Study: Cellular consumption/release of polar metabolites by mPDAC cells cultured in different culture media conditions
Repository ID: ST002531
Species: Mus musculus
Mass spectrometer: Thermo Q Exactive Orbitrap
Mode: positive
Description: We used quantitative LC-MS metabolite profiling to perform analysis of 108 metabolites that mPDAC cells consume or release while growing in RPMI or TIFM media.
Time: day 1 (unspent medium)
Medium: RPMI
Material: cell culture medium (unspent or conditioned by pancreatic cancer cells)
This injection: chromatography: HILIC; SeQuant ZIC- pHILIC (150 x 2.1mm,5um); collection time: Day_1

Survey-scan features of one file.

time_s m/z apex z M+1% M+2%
628 341.000 1.2e5 - - -
628 437.020 1.2e5 - - -
628 217.119 1.1e5 - - -
628 360.151 1.0e5 - - -
628 205.120 1.0e5 - - -
628 98.813 9.9e4 - - -
628 411.557 9.8e4 - - -
628 341.010 9.5e4 - - -
628 85.205 9.4e4 - - -
628 88.810 9.3e4 - - -
628 99.431 8.8e4 - - -
628 85.199 8.7e4 - - -
628 469.806 8.7e4 - - -
628 74.852 8.6e4 - - -
628 115.978 7.4e4 - - -
629 153.088 4.7e5 - - -
629 270.139 4.2e5 - - -
629 74.060 2.4e5 - - -
629 638.297 2.4e5 - - -
629 293.124 2.1e5 - - -
629 257.163 2.0e5 - - -
629 259.141 2.0e5 - - -
629 393.212 1.5e5 - - -
629 363.240 1.4e5 - - -
629 424.000 1.4e5 - - -
629 158.101 1.3e5 - - -
629 74.214 1.1e5 - - -
629 85.195 8.1e4 - - -
629 115.972 8.0e4 - - -
630 296.157 5.5e5 - - -
630 148.067 2.7e5 - - -
630 257.082 2.1e5 - - -
630 324.219 1.5e5 - - -
630 391.210 1.4e5 - - -
630 335.157 1.4e5 - - -
630 586.863 1.3e5 - - -
630 229.200 1.2e5 - - -
630 147.114 1.0e5 - - -
630 188.495 9.5e4 - - -
630 98.002 9.5e4 - - -
